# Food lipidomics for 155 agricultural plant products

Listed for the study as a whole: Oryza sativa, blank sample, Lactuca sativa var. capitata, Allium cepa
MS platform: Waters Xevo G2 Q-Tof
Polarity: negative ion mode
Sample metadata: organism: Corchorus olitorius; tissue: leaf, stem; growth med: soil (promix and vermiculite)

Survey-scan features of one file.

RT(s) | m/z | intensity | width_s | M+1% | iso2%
50 | 197.807 | 6.3e2 | 8 | - | -
50 | 257.824 | 5.5e2 | 2 | - | -
50 | 160.841 | 2.8e2 | 2 | - | -
50 | 144.882 | 2.8e2 | 4 | - | -
50 | 243.899 | 2.3e2 | 3 | - | -
50 | 341.917 | 2.4e2 | 2 | - | -
50 | 137.012 | 2.0e2 | 4 | - | -
50 | 107.024 | 2.3e2 | 3 | - | -
50 | 515.117 | 1.9e2 | 2 | - | -
51 | 187.862 | 2.7e2 | 3 | - | -
51 | 125.871 | 2.4e2 | 1 | - | -
51 | 256.955 | 2.1e2 | 3 | - | -
52 | 199.807 | 2.8e2 | 7 | - | -
52 | 463.088 | 2.7e2 | 3 | - | -
52 | 123.057 | 2.5e2 | 2 | - | -
53 | 180.842 | 5.5e2 | 9 | - | -
53 | 311.226 | 4.2e2 | 2 | - | -
53 | 513.111 | 2.2e2 | 2 | - | -
53 | 261.895 | 3.4e2 | 2 | - | -
53 | 101.932 | 2.2e2 | 2 | - | -
54 | 291.199 | 5.8e2 | 3 | - | -
54 | 259.814 | 1.9e2 | 2 | - | -
54 | 158.978 | 2.7e2 | 2 | - | -
54 | 206.970 | 1.9e2 | 3 | - | -
55 | 263.884 | 2.3e2 | 3 | - | -
55 | 322.717 | 5.1e2 | 4 | - | -
55 | 210.947 | 3.1e2 | 5 | - | -
56 | 303.941 | 3.0e2 | 2 | - | -
56 | 261.889 | 2.5e2 | 3 | - | -
56 | 110.040 | 1.9e2 | 2 | - | -
56 | 162.838 | 2.7e2 | 4 | - | -
56 | 178.979 | 2.6e2 | 2 | - | -
56 | 297.869 | 2.1e2 | 2 | - | -
57 | 291.198 | 6.8e2 | 3 | - | -
57 | 142.883 | 2.2e2 | 4 | - | -
58 | 257.821 | 5.1e2 | 4 | - | -
58 | 137.006 | 2.6e2 | 1 | - | -
58 | 197.809 | 6.8e2 | 17 | - | -
58 | 160.840 | 5.7e2 | 2 | - | -
58 | 180.843 | 5.3e2 | 2 | - | -
58 | 162.835 | 2.1e2 | 2 | - | -
59 | 305.939 | 2.7e2 | 2 | - | -
59 | 158.978 | 2.6e2 | 4 | - | -
59 | 223.840 | 2.1e2 | 4 | - | -
60 | 107.023 | 2.7e2 | 2 | - | -
60 | 261.894 | 4.2e2 | 6 | - | -
60 | 160.845 | 2.5e2 | 2 | - | -
60 | 303.943 | 2.4e2 | 1 | - | -
61 | 136.051 | 3.7e2 | 3 | - | -
62 | 303.937 | 2.0e2 | 2 | - | -
62 | 199.807 | 5.2e2 | 2 | - | -
62 | 263.893 | 3.4e2 | 3 | - | -
62 | 144.926 | 2.6e2 | 4 | - | -
62 | 320.720 | 4.4e2 | 2 | - | -
63 | 261.891 | 2.8e2 | 4 | - | -
63 | 180.841 | 7.2e2 | 4 | - | -
63 | 109.041 | 6.5e2 | 8 | - | -
63 | 199.801 | 3.5e2 | 2 | - | -
63 | 206.975 | 2.0e2 | 1 | - | -
63 | 127.052 | 1.9e2 | 3 | - | -
63 | 255.825 | 5.4e2 | 2 | - | -
63 | 669.456 | 2.7e2 | 4 | - | -
63 | 178.982 | 2.6e2 | 2 | - | -
63 | 243.898 | 3.5e2 | 3 | - | -
63 | 324.712 | 2.0e2 | 3 | - | -
64 | 121.042 | 1.9e2 | 3 | - | -
64 | 322.713 | 4.2e2 | 4 | - | -
64 | 134.034 | 3.9e2 | 2 | - | -
64 | 132.870 | 2.2e2 | 2 | - | -
64 | 195.811 | 5.4e2 | 11 | - | -
64 | 101.935 | 2.5e2 | 2 | - | -
65 | 210.949 | 3.7e2 | 1 | - | -
65 | 158.973 | 3.3e2 | 4 | - | -
65 | 144.923 | 2.4e2 | 4 | - | -
65 | 259.815 | 3.1e2 | 2 | - | -
66 | 263.888 | 3.3e2 | 2 | - | -
66 | 206.971 | 2.8e2 | 2 | - | -
66 | 243.896 | 2.6e2 | 3 | - | -
67 | 160.844 | 3.5e2 | 4 | - | -
67 | 162.840 | 3.0e2 | 8 | - | -
67 | 178.978 | 2.6e2 | 2 | - | -
67 | 187.863 | 2.2e2 | 1 | - | -
67 | 261.895 | 5.5e2 | 6 | - | -
67 | 125.876 | 3.7e2 | 1 | - | -
67 | 320.716 | 2.7e2 | 2 | - | -
68 | 255.822 | 7.0e2 | 4 | - | -
68 | 123.056 | 2.2e2 | 4 | - | -
68 | 144.882 | 3.4e2 | 9 | - | -
68 | 322.715 | 3.1e2 | 2 | - | -
69 | 199.806 | 4.3e2 | 7 | - | -
69 | 121.045 | 2.4e2 | 2 | - | -
69 | 223.849 | 2.3e2 | 2 | - | -
69 | 257.823 | 4.2e2 | 3 | - | -
70 | 243.904 | 2.4e2 | 2 | - | -
70 | 322.716 | 5.6e2 | 4 | - | -
70 | 125.876 | 2.9e2 | 3 | - | -
70 | 303.940 | 2.7e2 | 2 | - | -
71 | 341.911 | 2.8e2 | 2 | - | -
71 | 223.841 | 2.7e2 | 2 | - | -
71 | 125.871 | 2.3e2 | 2 | - | -
71 | 320.719 | 3.4e2 | 6 | - | -
71 | 162.844 | 2.4e2 | 3 | - | -
72 | 106.040 | 4.0e2 | 3 | - | -
72 | 160.841 | 2.5e2 | 1 | - | -
72 | 121.043 | 2.1e2 | 2 | - | -
72 | 513.097 | 1.9e2 | 2 | - | -
72 | 669.440 | 2.5e2 | 3 | - | -
73 | 136.051 | 2.3e2 | 2 | - | -
73 | 303.943 | 2.0e2 | 1 | - | -
73 | 263.891 | 3.1e2 | 7 | - | -
73 | 297.869 | 2.4e2 | 2 | - | -
74 | 257.819 | 7.5e2 | 5 | - | -
74 | 158.978 | 4.2e2 | 3 | - | -
75 | 127.869 | 2.1e2 | 2 | - | -
75 | 168.890 | 4.2e2 | 2 | - | -
76 | 144.925 | 4.2e2 | 4 | - | -
76 | 297.866 | 3.1e2 | 3 | - | -
76 | 210.955 | 2.2e2 | 2 | - | -
76 | 721.374 | 3.2e2 | 2 | - | -
76 | 197.806 | 6.7e2 | 3 | - | -
76 | 223.841 | 1.9e2 | 2 | - | -
76 | 299.868 | 3.4e2 | 2 | - | -
76 | 142.884 | 3.0e2 | 2 | - | -
77 | 320.715 | 2.7e2 | 5 | - | -
77 | 160.844 | 2.3e2 | 3 | - | -
77 | 137.007 | 2.0e2 | 3 | - | -
77 | 261.892 | 4.1e2 | 6 | - | -
77 | 160.840 | 3.1e2 | 2 | - | -
77 | 259.821 | 2.0e2 | 3 | - | -
77 | 136.052 | 1.8e2 | 2 | - | -
77 | 101.932 | 3.9e2 | 2 | - | -
77 | 169.834 | 3.2e2 | 2 | - | -
78 | 195.809 | 5.2e2 | 2 | - | -
78 | 134.898 | 2.2e2 | 2 | - | -
79 | 134.039 | 2.8e2 | 2 | - | -
79 | 160.846 | 2.6e2 | 1 | - | -
79 | 180.840 | 6.2e2 | 3 | - | -
80 | 261.897 | 3.3e2 | 3 | - | -
80 | 257.821 | 7.6e2 | 5 | - | -
80 | 303.942 | 2.9e2 | 2 | - | -
80 | 255.823 | 5.9e2 | 11 | - | -
81 | 148.051 | 2.1e2 | 2 | - | -
81 | 303.937 | 2.0e2 | 3 | - | -
81 | 322.716 | 4.3e2 | 3 | - | -
81 | 721.374 | 3.4e2 | 7 | - | -
81 | 220.844 | 2.3e2 | 2 | - | -
82 | 210.945 | 5.4e2 | 2 | - | -
82 | 160.842 | 2.8e2 | 3 | - | -
82 | 200.857 | 1.9e2 | 2 | - | -
83 | 320.718 | 5.1e2 | 3 | - | -
83 | 162.839 | 2.9e2 | 9 | - | -
83 | 223.843 | 2.4e2 | 3 | - | -
83 | 106.042 | 2.3e2 | 2 | - | -
83 | 125.873 | 2.3e2 | 2 | - | -
83 | 136.054 | 1.9e2 | 2 | - | -
84 | 243.900 | 3.2e2 | 3 | - | -
84 | 137.011 | 2.6e2 | 3 | - | -
84 | 160.846 | 1.9e2 | 2 | - | -
84 | 721.374 | 3.4e2 | 7 | - | -
84 | 187.864 | 2.4e2 | 3 | - | -
84 | 144.882 | 2.4e2 | 7 | - | -
85 | 261.891 | 5.8e2 | 4 | - | -
85 | 304.162 | 6.1e2 | 3 | - | -
85 | 324.717 | 3.3e2 | 2 | - | -
85 | 263.893 | 2.8e2 | 5 | - | -
86 | 255.823 | 6.8e2 | 10 | - | -
86 | 144.923 | 2.3e2 | 5 | - | -
87 | 137.009 | 2.4e2 | 1 | - | -
87 | 325.182 | 2.1e2 | 2 | - | -
87 | 136.052 | 2.1e2 | 3 | - | -
88 | 259.811 | 3.2e2 | 2 | - | -
88 | 299.875 | 2.4e2 | 2 | - | -
89 | 132.867 | 2.3e2 | 5 | - | -
89 | 322.716 | 2.0e2 | 2 | - | -
89 | 197.811 | 7.1e2 | 2 | - | -
89 | 100.938 | 4.5e2 | 2 | - | -
89 | 199.805 | 3.9e2 | 2 | - | -
89 | 137.005 | 3.4e2 | 1 | - | -
89 | 137.037 | 2.4e2 | 2 | - | -
90 | 671.475 | 2.1e2 | 2 | - | -
90 | 257.819 | 5.0e2 | 6 | - | -
90 | 299.867 | 2.4e2 | 3 | - | -
90 | 134.036 | 2.1e2 | 1 | - | -
91 | 199.808 | 3.4e2 | 3 | - | -
91 | 223.841 | 3.2e2 | 5 | - | -
91 | 513.109 | 3.4e2 | 1 | - | -
91 | 178.975 | 2.9e2 | 2 | - | -
91 | 669.450 | 2.3e2 | 4 | - | -
91 | 243.900 | 4.1e2 | 4 | - | -
91 | 263.889 | 2.7e2 | 6 | - | -
91 | 693.452 | 2.3e2 | 2 | - | -
92 | 549.286 | 3.7e2 | 2 | 52 | -
92 | 144.884 | 2.0e2 | 4 | - | -
92 | 158.977 | 6.1e2 | 4 | - | -
92 | 303.939 | 2.6e2 | 2 | - | -
92 | 322.721 | 3.6e2 | 2 | - | -
92 | 297.872 | 2.1e2 | 3 | - | -
92 | 121.039 | 2.1e2 | 3 | - | -
92 | 325.188 | 4.9e2 | 5 | - | -
92 | 320.720 | 3.3e2 | 6 | - | -
